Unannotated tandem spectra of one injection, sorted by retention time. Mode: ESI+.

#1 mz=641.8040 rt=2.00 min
143.1194[20] 171.0735[17] 171.1105[12] 172.0856[13] 204.0925[11] 230.1525[11] 268.1212[12] 276.0726[11] 276.1188[14] 277.1239[11] 341.1398[15] 341.1854[18] 390.1617[18] 423.1862[16] 433.1566[11] 469.0358[11] 471.7151[41] 472.2172[17] 504.2379[12] 556.7517[100] 557.2572[42] 557.7579[38]

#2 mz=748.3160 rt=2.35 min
153.0589[14] 187.0713[43] 217.1181[100] 218.1248[21] 241.0908[14] 300.0991[22] 304.0972[20] 318.1142[17] 369.1249[14] 401.1605[15] 402.1822[20] 415.1286[47] 416.1431[14] 433.1401[49] 434.1351[16] 487.1937[18] 504.2120[52] 505.2146[33] 511.2473[16] 516.2047[15] 532.2026[49] 748.3177[16]

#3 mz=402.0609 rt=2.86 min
86.0937[16] 97.0360[19] 99.0128[14] 100.0174[18] 105.9758[24] 112.1139[14] 120.0791[100] 137.9479[24] 163.9622[35] 166.0872[19] 167.0788[15] 180.9904[45] 191.9618[18] 206.0612[14] 207.0107[19] 208.9892[41] 227.1017[14] 234.0895[14] 245.0949[13] 249.0537[14] 273.9758[14] 293.1006[16]

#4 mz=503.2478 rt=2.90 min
84.0420[12] 137.0645[11] 155.1044[13] 169.0919[12] 196.0567[17] 203.1109[13] 219.2090[12] 228.9627[12] 229.1530[100] 230.1554[20] 247.1109[22] 264.1033[14] 276.9351[11] 316.8177[12] 321.0742[14] 321.1347[12] 324.1339[12] 326.1591[15] 401.9897[12] 441.1192[22] 460.0437[14] 480.2866[13]

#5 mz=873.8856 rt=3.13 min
174.9975[8] 203.0969[8] 321.2418[8] 402.0418[8] 544.2647[7] 555.2829[7] 562.6897[8] 632.3785[10] 699.9731[10] 724.3529[7] 753.8987[8] 843.6488[7] 861.6656[8] 867.8634[8] 868.3948[11] 869.8775[7] 871.1678[9] 871.4926[8] 871.8903[24] 872.0246[8] 872.1349[100] 873.8871[16]

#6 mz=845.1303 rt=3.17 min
45.0433[15] 168.0338[12] 183.1125[12] 217.1186[13] 270.0973[11] 348.2848[14] 425.0324[10] 439.1802[12] 512.2280[14] 565.2812[16] 585.2043[11] 600.4596[20] 631.0794[10] 673.6714[11] 686.6681[10] 701.0989[17] 707.5720[12] 842.6905[12] 843.1201[52] 843.3756[100] 843.4870[12] 843.6190[79]

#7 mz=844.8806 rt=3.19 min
243.1383[11] 428.1815[9] 553.1302[11] 623.7750[13] 638.0748[10] 658.6290[13] 680.4524[9] 687.8719[10] 714.1864[10] 729.2670[10] 737.5735[11] 773.8942[10] 781.8444[9] 782.2668[9] 796.6149[11] 811.3765[9] 828.1546[15] 842.4367[10] 843.1219[47] 843.2216[12] 843.3755[100] 844.8732[11]

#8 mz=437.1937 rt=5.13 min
84.0822[10] 99.0397[7] 102.0857[7] 110.0691[6] 114.9224[7] 119.0808[11] 120.0961[7] 122.0668[8] 123.1144[7] 136.9297[7] 155.9673[7] 172.0386[7] 180.0295[8] 211.0407[7] 226.9071[7] 249.1856[7] 271.0325[7] 329.1891[8] 344.9061[7] 377.2656[7] 400.7992[7] 437.1935[100]

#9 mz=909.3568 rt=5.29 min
195.0589[10] 377.0843[9] 383.3207[10] 407.8018[9] 420.2145[12] 437.1961[100] 438.1972[30] 439.2137[10] 472.1795[11] 490.1500[11] 491.1284[19] 492.1348[21] 494.2447[9] 495.1508[20] 497.1547[11] 499.1653[15] 563.8456[10] 627.5341[9] 675.0654[11] 680.8156[9] 709.1594[9] 906.3492[10]

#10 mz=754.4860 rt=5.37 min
123.1123[6] 138.0509[7] 161.1006[6] 168.0649[6] 175.1528[8] 176.0376[5] 184.0742[7] 184.0984[6] 267.9684[6] 384.7466[6] 436.4312[6] 437.1936[100] 437.2808[11] 438.1965[29] 439.2000[6] 462.2031[8] 515.8969[6] 536.3638[6] 581.1245[6] 642.9752[6] 678.9861[6] 681.3397[5]

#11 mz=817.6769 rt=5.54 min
81.0675[16] 87.0964[10] 133.9708[12] 159.0886[12] 179.0442[12] 180.0964[10] 184.0284[11] 184.0735[100] 185.0778[10] 252.2642[10] 269.0043[10] 337.2375[12] 502.0224[12] 502.3253[12] 548.9359[10] 578.9417[11] 588.2819[11] 633.5657[10] 634.5787[11] 662.8452[12] 678.2822[10] 754.9017[10]

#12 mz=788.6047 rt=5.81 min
86.0955[14] 168.0415[7] 175.1237[6] 177.1128[7] 184.0735[100] 185.0750[11] 200.1022[6] 223.8660[6] 233.1810[6] 265.2554[6] 267.2690[6] 314.2930[6] 372.2207[6] 375.1719[6] 476.2699[8] 586.9703[6] 605.5460[36] 606.5463[12] 619.2177[6] 651.1966[8] 786.5956[8] 788.6163[14]

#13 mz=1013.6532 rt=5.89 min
104.1037[28] 176.0615[9] 184.0866[14] 459.2437[12] 496.3239[8] 496.3593[8] 510.3582[9] 518.3205[100] 519.3223[41] 629.0837[7] 659.0067[9] 685.6373[8] 698.7063[8] 721.0344[8] 721.2213[10] 760.9974[7] 765.1047[9] 823.5732[11] 861.0939[7] 950.5314[7] 960.4240[8] 1013.6483[16]

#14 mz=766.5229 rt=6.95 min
97.0948[18] 184.0718[100] 186.0734[16] 277.2158[18] 295.2199[14] 341.3043[26] 351.2605[11] 414.2338[12] 467.3697[45] 468.3770[16] 468.4506[12] 507.4091[21] 508.4105[22] 572.4863[14] 589.4807[45] 607.4935[29] 608.4836[16] 608.5218[11] 609.4983[13] 725.4984[11] 749.5147[13] 762.5950[11]

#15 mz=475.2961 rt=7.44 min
86.0955[15] 133.0886[17] 140.0667[13] 150.0368[13] 184.0789[15] 215.0119[11] 215.0643[12] 231.0792[12] 243.0298[12] 250.7727[12] 251.0457[100] 252.0470[50] 257.1590[14] 264.2682[14] 279.0298[11] 304.1598[11] 307.1080[86] 308.1138[29] 347.0061[11] 361.2312[14] 363.1719[64] 364.1762[20]

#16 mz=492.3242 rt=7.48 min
96.1237[13] 102.0516[19] 133.0851[20] 161.0880[13] 165.0224[13] 202.1039[16] 220.1049[12] 243.2935[12] 251.0471[37] 252.0482[25] 257.1432[11] 307.1078[71] 308.1154[14] 322.3480[49] 361.3183[12] 363.1721[100] 363.2114[20] 395.1446[12] 418.8833[12] 419.2334[32] 420.2334[17] 425.3073[13]

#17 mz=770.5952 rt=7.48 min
86.0931[9] 102.0496[5] 105.0677[5] 145.0988[6] 184.0728[100] 185.0768[11] 191.8381[6] 264.2717[6] 267.2660[6] 475.2731[5] 574.5558[11] 626.5289[5] 627.5295[15] 628.5286[16] 629.5577[14] 631.5574[6] 633.5865[7] 756.5565[5] 761.6204[5] 768.5818[15] 768.6887[5] 770.5986[13]

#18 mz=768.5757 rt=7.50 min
120.0525[7] 146.9821[10] 164.0108[7] 184.0720[100] 185.0748[11] 244.0817[6] 264.2635[7] 452.2403[6] 482.3240[6] 520.5082[6] 552.5091[6] 563.5203[9] 564.5245[9] 618.5291[6] 627.5265[15] 628.5305[25] 631.5592[6] 709.5065[16] 710.4966[7] 747.5899[6] 766.5395[8] 767.0145[6]

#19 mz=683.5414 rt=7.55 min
95.0841[14] 102.0494[10] 104.1040[13] 123.1165[12] 167.0226[11] 184.0668[12] 184.1036[11] 194.1104[10] 197.0042[11] 210.0506[13] 268.1015[11] 269.1408[13] 293.2521[12] 353.2646[100] 353.3487[10] 354.2696[40] 427.2357[10] 495.2776[23] 501.3759[10] 552.3260[12] 568.4566[15] 681.6295[12]

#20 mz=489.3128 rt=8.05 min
125.0298[7] 139.0594[9] 153.0985[9] 177.1712[9] 179.1080[7] 184.0715[15] 194.0581[10] 196.1294[11] 196.9153[7] 201.0499[11] 206.1909[10] 213.1390[9] 251.0532[11] 264.1554[7] 283.1694[8] 301.1894[8] 308.1111[8] 335.3419[11] 370.2831[9] 445.3467[7] 487.3118[7] 489.3105[100]

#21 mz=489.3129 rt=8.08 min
110.0921[9] 115.0376[7] 120.0546[9] 122.0998[9] 131.0782[8] 153.0173[9] 158.0797[9] 166.0864[8] 188.0751[11] 203.0857[7] 205.1589[9] 210.1776[9] 247.2597[9] 251.0500[11] 264.2523[9] 339.2554[10] 390.2168[9] 395.3343[9] 431.3755[10] 453.3103[9] 471.2644[11] 489.3130[100]

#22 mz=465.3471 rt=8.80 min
98.0630[15] 169.0870[15] 176.1540[15] 182.0839[15] 188.0738[14] 194.1163[13] 237.1288[16] 240.1474[13] 242.1199[13] 268.2940[15] 326.3069[15] 333.1360[14] 337.3543[11] 341.1989[15] 366.3424[13] 377.2950[100] 379.3064[12] 380.2526[12] 392.3521[13] 405.2916[49] 406.2949[41] 407.2885[12]

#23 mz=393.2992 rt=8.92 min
124.0847[8] 148.8074[8] 149.0217[100] 150.0251[12] 151.0247[8] 184.0727[8] 185.0734[8] 187.1181[5] 199.0998[6] 237.1134[6] 238.0970[6] 246.9534[4] 249.1073[5] 251.0847[4] 264.2684[8] 265.2679[6] 322.2404[4] 337.1753[4] 342.3857[6] 351.1921[5]

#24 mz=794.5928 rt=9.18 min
146.9793[15] 184.0724[100] 185.0747[12] 186.0766[9] 230.1585[7] 245.1105[7] 517.5504[8] 542.4938[8] 587.5244[10] 605.5583[9] 606.5540[19] 613.4803[11] 651.5208[10] 653.5447[9] 654.5540[8] 725.5535[14] 726.5670[8] 736.5448[8] 737.4685[12] 738.4711[12] 739.4878[8] 794.5981[13]

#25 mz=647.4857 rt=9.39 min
118.0699[14] 131.0669[17] 138.1140[15] 143.0991[15] 173.1172[14] 184.0706[20] 219.0356[18] 225.2339[15] 252.2641[14] 262.2516[21] 264.2680[67] 267.2790[15] 277.2068[14] 293.2117[15] 313.2655[14] 323.2153[18] 333.1649[15] 644.4553[18] 644.6094[15] 645.4670[38] 645.5837[32] 647.4867[100]

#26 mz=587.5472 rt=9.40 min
89.0571[5] 102.0676[6] 120.9712[5] 132.0998[4] 142.1235[4] 149.1325[5] 163.1559[5] 169.9021[4] 194.9979[4] 222.1563[4] 311.3015[6] 313.2651[5] 425.3829[6] 426.3940[4] 458.9268[4] 502.3072[4] 526.3474[5] 545.3586[8] 553.4251[5] 584.6116[5] 585.5802[4] 587.5474[100]

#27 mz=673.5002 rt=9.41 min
53.9141[11] 87.0407[11] 99.0932[9] 117.0892[9] 162.1064[11] 184.0715[19] 335.2193[9] 338.2456[9] 341.2979[10] 390.3307[9] 489.3844[10] 509.3665[9] 532.3615[9] 577.3546[9] 585.3871[10] 616.4789[10] 653.4666[9] 670.4788[21] 670.6028[15] 671.2903[9] 671.4872[39] 673.4995[100]

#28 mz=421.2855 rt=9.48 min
239.0779[5] 251.0810[100] 252.0836[18] 253.0878[5] 308.1501[6] 309.1556[5] 310.1661[4] 350.1989[11] 351.2004[3] 421.2838[6]

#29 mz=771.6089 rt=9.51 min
124.9984[3] 164.0088[4] 184.0735[100] 185.0764[3] 627.5277[4] 628.5408[5] 726.5153[3] 756.5477[5] 768.5370[3] 771.6051[20]

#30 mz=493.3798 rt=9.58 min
81.9740[8] 98.9786[8] 207.8702[8] 218.0311[7] 236.1262[7] 251.0253[6] 253.0393[7] 309.1042[18] 334.3494[6] 365.1758[7] 366.1679[7] 405.1737[7] 405.3286[100] 406.3286[34] 433.3237[66] 434.3232[31] 435.3252[10] 451.3303[49] 452.3326[22] 453.3450[16] 490.4361[6] 493.3810[8]

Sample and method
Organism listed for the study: Homo sapiens
Instrument: maXis
Preparation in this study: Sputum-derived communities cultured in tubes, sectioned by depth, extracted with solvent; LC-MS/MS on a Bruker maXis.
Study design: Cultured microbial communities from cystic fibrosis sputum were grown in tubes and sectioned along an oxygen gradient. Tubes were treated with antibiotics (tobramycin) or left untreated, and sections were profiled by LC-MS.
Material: sputum culture section
Treatment: tobramycin
Study: 3D WinCF Tubes
Accession: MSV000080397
